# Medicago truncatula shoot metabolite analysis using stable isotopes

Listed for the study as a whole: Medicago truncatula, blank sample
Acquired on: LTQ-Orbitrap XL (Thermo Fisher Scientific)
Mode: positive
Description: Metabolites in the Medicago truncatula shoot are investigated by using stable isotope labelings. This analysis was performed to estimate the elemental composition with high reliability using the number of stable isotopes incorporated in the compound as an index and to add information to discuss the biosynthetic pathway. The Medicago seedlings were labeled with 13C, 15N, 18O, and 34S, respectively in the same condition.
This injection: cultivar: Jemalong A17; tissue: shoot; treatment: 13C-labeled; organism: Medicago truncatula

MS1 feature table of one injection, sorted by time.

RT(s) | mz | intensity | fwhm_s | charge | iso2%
306 | 167.013 | 2.9e5 | 19 | 1 | -
306 | 102.034 | 1.5e5 | 15 | - | -
308 | 158.003 | 1.7e5 | 19 | - | -
308 | 118.060 | 1.2e5 | 20 | - | -
310 | 153.133 | 6.1e5 | 5 | - | -
310 | 152.130 | 4.7e5 | 5 | - | -
310 | 135.143 | 4.4e5 | 9 | - | -
310 | 125.986 | 4.4e5 | 16 | - | -
312 | 110.009 | 4.6e5 | 12 | 1 | 13
312 | 119.107 | 1.6e5 | 16 | 1 | 8
312 | 128.019 | 1.4e5 | 14 | 1 | 16
313 | 147.113 | 4.5e5 | 9 | 1 | 16
313 | 163.133 | 4.4e5 | 18 | 1 | -
313 | 151.126 | 4.0e5 | 10 | - | -
313 | 391.285 | 3.6e5 | 20 | 1 | 2
313 | 137.111 | 2.8e5 | 10 | - | -
313 | 119.064 | 2.6e5 | 15 | - | -
313 | 103.050 | 2.2e5 | 21 | - | -
313 | 113.133 | 2.1e5 | 18 | 1 | -
313 | 133.097 | 1.8e5 | 10 | - | -
313 | 150.123 | 1.6e5 | 12 | - | -
313 | 436.343 | 1.5e5 | 14 | 1 | -
313 | 132.004 | 1.3e5 | 19 | - | -
313 | 186.956 | 1.3e5 | 19 | - | -
313 | 171.992 | 1.2e5 | 16 | - | -
315 | 208.191 | 2.5e5 | 14 | 1 | -
317 | 195.088 | 4.4e5 | 17 | 1 | 7
317 | 138.114 | 4.2e5 | 14 | - | -
317 | 171.149 | 2.5e5 | 17 | 1 | -
320 | 226.952 | 2.1e5 | 10 | - | -
320 | 185.115 | 1.7e5 | 13 | - | -
322 | 462.862 | 2.8e5 | 11 | - | -
322 | 310.913 | 2.7e5 | 9 | - | -
322 | 158.964 | 2.5e5 | 10 | - | -
322 | 378.901 | 2.1e5 | 8 | - | -
322 | 530.850 | 1.6e5 | 8 | - | -
322 | 446.888 | 1.2e5 | 8 | - | -
323 | 174.938 | 6.0e5 | 21 | - | -
323 | 394.875 | 5.1e5 | 17 | - | -
323 | 546.824 | 3.5e5 | 11 | - | -
323 | 782.735 | 2.1e5 | 11 | - | -
323 | 866.696 | 2.0e5 | 15 | - | -
323 | 698.773 | 1.8e5 | 9 | - | -
323 | 614.812 | 1.7e5 | 9 | - | -
323 | 850.722 | 1.4e5 | 6 | - | -
323 | 934.684 | 1.2e5 | 8 | - | -
323 | 766.761 | 1.2e5 | 9 | - | -
325 | 478.836 | 6.0e5 | 18 | 1 | 26
325 | 562.798 | 5.7e5 | 18 | 1 | 31
325 | 714.747 | 4.0e5 | 16 | 1 | 31
325 | 630.786 | 3.8e5 | 15 | - | -
325 | 798.709 | 3.5e5 | 18 | - | -
325 | 201.089 | 3.4e5 | 29 | - | -
325 | 648.757 | 2.0e5 | 18 | - | -
325 | 950.658 | 1.9e5 | 15 | - | -
325 | 800.706 | 1.6e5 | 16 | - | -
325 | 1034.619 | 1.6e5 | 15 | - | -
325 | 328.885 | 1.2e5 | 18 | - | -
328 | 212.843 | 5.9e5 | 6 | - | -
328 | 196.869 | 5.0e5 | 7 | - | -
328 | 364.792 | 4.8e5 | 6 | - | -
328 | 280.830 | 4.7e5 | 6 | - | -
328 | 348.818 | 4.2e5 | 6 | - | -
328 | 432.779 | 4.0e5 | 6 | - | -
328 | 448.753 | 3.8e5 | 6 | - | -
328 | 584.729 | 3.3e5 | 6 | - | -
328 | 296.804 | 3.0e5 | 6 | - | -
328 | 500.767 | 2.9e5 | 6 | - | -
328 | 668.690 | 2.9e5 | 6 | - | -
328 | 416.805 | 2.7e5 | 6 | - | -
328 | 264.856 | 2.6e5 | 6 | - | -
328 | 752.652 | 2.1e5 | 6 | - | -
328 | 652.716 | 2.0e5 | 6 | - | -
328 | 820.639 | 1.8e5 | 6 | - | -
328 | 332.844 | 1.8e5 | 6 | - | -
328 | 484.793 | 1.8e5 | 6 | - | -
328 | 768.626 | 1.7e5 | 6 | - | -
328 | 736.678 | 1.5e5 | 6 | - | -
328 | 518.739 | 1.3e5 | 6 | - | -
328 | 366.790 | 1.3e5 | 6 | - | -
328 | 700.638 | 1.2e5 | 7 | - | -
328 | 670.688 | 1.2e5 | 6 | - | -
329 | 516.741 | 3.3e5 | 6 | - | -
329 | 600.702 | 2.9e5 | 6 | - | -
329 | 532.715 | 2.5e5 | 7 | - | -
329 | 380.766 | 2.5e5 | 6 | - | -
329 | 684.664 | 2.2e5 | 7 | - | -
329 | 836.613 | 1.7e5 | 6 | - | -
329 | 616.676 | 1.7e5 | 6 | - | -
329 | 852.587 | 1.3e5 | 6 | - | -
329 | 904.601 | 1.3e5 | 6 | - | -
329 | 464.727 | 1.3e5 | 7 | - | -
329 | 450.752 | 1.2e5 | 6 | - | -
329 | 602.700 | 1.2e5 | 6 | - | -
332 | 646.759 | 5.7e5 | 19 | 1 | -
332 | 730.721 | 5.5e5 | 18 | - | -
332 | 882.670 | 2.8e5 | 16 | - | -
332 | 966.632 | 2.4e5 | 18 | 1 | 60
332 | 732.719 | 2.2e5 | 16 | - | -
332 | 884.668 | 1.6e5 | 16 | - | -
333 | 814.683 | 5.4e5 | 16 | 1 | 48
333 | 898.644 | 4.7e5 | 16 | 1 | 53
333 | 114.103 | 4.7e5 | 13 | 1 | -
333 | 173.099 | 3.2e5 | 12 | - | -
333 | 153.111 | 2.5e5 | 12 | - | -
333 | 132.126 | 2.0e5 | 12 | - | -
333 | 1050.593 | 1.8e5 | 15 | - | -
333 | 119.120 | 1.6e5 | 12 | - | -
333 | 321.034 | 1.6e5 | 9 | - | -
333 | 1134.555 | 1.4e5 | 10 | - | -
333 | 788.676 | 1.4e5 | 9 | - | -
333 | 789.675 | 1.3e5 | 9 | 1 | -
333 | 118.116 | 1.3e5 | 12 | - | -
333 | 253.047 | 1.2e5 | 7 | - | -
335 | 174.102 | 4.5e5 | 12 | - | -
335 | 982.606 | 3.6e5 | 12 | 1 | 72
335 | 1066.567 | 2.4e5 | 12 | 1 | 81
335 | 172.095 | 2.3e5 | 7 | - | -
335 | 797.662 | 1.7e5 | 9 | - | -
335 | 889.610 | 1.6e5 | 7 | - | -
335 | 754.682 | 1.6e5 | 7 | - | -
335 | 755.681 | 1.6e5 | 9 | - | -
335 | 838.643 | 1.6e5 | 9 | - | -
335 | 881.623 | 1.6e5 | 9 | 1 | -
335 | 337.008 | 1.5e5 | 9 | - | -
335 | 1168.501 | 1.4e5 | 9 | - | -
335 | 1150.528 | 1.4e5 | 9 | - | -
335 | 713.700 | 1.3e5 | 7 | 1 | -
335 | 873.637 | 1.3e5 | 10 | 1 | -
335 | 1052.591 | 1.3e5 | 16 | - | -
335 | 766.665 | 1.3e5 | 10 | - | -
335 | 598.742 | 1.2e5 | 10 | - | -
335 | 1152.527 | 1.2e5 | 12 | - | -
336 | 914.618 | 6.3e5 | 10 | 1 | 72
336 | 930.592 | 6.0e5 | 10 | 1 | 76
336 | 862.604 | 5.9e5 | 10 | 1 | 67
336 | 998.580 | 4.6e5 | 9 | 1 | 73
336 | 344.859 | 4.1e5 | 19 | - | -
336 | 1014.553 | 3.9e5 | 9 | 1 | 87
336 | 1082.541 | 2.8e5 | 9 | 1 | 73
336 | 805.649 | 2.5e5 | 7 | 1 | -
336 | 1100.514 | 2.1e5 | 7 | - | -
336 | 839.643 | 1.8e5 | 7 | 1 | -
336 | 796.663 | 1.8e5 | 7 | - | -
336 | 712.701 | 1.8e5 | 7 | - | -
336 | 108.949 | 1.8e5 | 22 | - | -
336 | 721.687 | 1.6e5 | 9 | 1 | -
336 | 729.674 | 1.6e5 | 7 | 1 | -
336 | 965.585 | 1.5e5 | 6 | 1 | -
336 | 813.636 | 1.5e5 | 7 | - | -
336 | 850.626 | 1.5e5 | 9 | - | -
336 | 798.661 | 1.4e5 | 7 | - | -
336 | 304.230 | 1.4e5 | 22 | - | -
336 | 923.604 | 1.4e5 | 7 | 1 | -
336 | 687.693 | 1.4e5 | 7 | 1 | -
336 | 934.588 | 1.4e5 | 10 | - | -
336 | 614.716 | 1.4e5 | 10 | - | -
336 | 682.703 | 1.3e5 | 9 | - | -
336 | 880.624 | 1.3e5 | 7 | - | -
336 | 854.617 | 1.2e5 | 6 | - | -
336 | 302.223 | 1.2e5 | 22 | - | -
336 | 812.636 | 1.2e5 | 7 | - | -
336 | 780.689 | 1.2e5 | 10 | - | -
338 | 946.566 | 3.7e5 | 10 | - | -
338 | 948.564 | 2.6e5 | 10 | - | -
338 | 299.213 | 2.6e5 | 22 | - | -
338 | 300.216 | 2.5e5 | 22 | 1 | -
338 | 770.656 | 2.1e5 | 6 | 1 | 56
338 | 530.754 | 2.0e5 | 12 | - | -
338 | 1098.515 | 1.9e5 | 10 | - | -
338 | 1030.527 | 1.8e5 | 7 | - | -
338 | 1032.526 | 1.8e5 | 7 | - | -
338 | 446.793 | 1.6e5 | 12 | - | -
338 | 782.638 | 1.5e5 | 7 | - | -
338 | 897.597 | 1.4e5 | 6 | 1 | -
338 | 303.226 | 1.4e5 | 22 | - | -
338 | 855.616 | 1.4e5 | 7 | - | -
338 | 720.688 | 1.4e5 | 9 | - | -
338 | 973.572 | 1.4e5 | 7 | 1 | -
338 | 698.677 | 1.3e5 | 9 | - | -
338 | 866.600 | 1.2e5 | 7 | - | -
339 | 710.655 | 4.5e5 | 9 | - | -
339 | 143.021 | 4.5e5 | 9 | - | -
339 | 628.692 | 3.8e5 | 9 | - | -
339 | 294.844 | 3.4e5 | 10 | - | -
339 | 206.044 | 3.3e5 | 7 | - | -
339 | 794.616 | 3.1e5 | 7 | - | -
339 | 712.653 | 2.9e5 | 9 | - | -
339 | 796.615 | 2.6e5 | 7 | - | -
339 | 546.728 | 2.0e5 | 10 | - | -
339 | 167.084 | 2.0e5 | 13 | - | -
339 | 168.930 | 1.9e5 | 12 | - | -
339 | 878.578 | 1.8e5 | 7 | - | -
339 | 880.576 | 1.6e5 | 7 | - | -
339 | 140.011 | 1.6e5 | 6 | - | -
339 | 142.018 | 1.5e5 | 6 | - | -
341 | 208.050 | 6.5e5 | 9 | - | -
341 | 168.088 | 6.1e5 | 14 | - | -
341 | 298.812 | 6.0e5 | 6 | - | -
341 | 214.850 | 5.5e5 | 6 | - | -
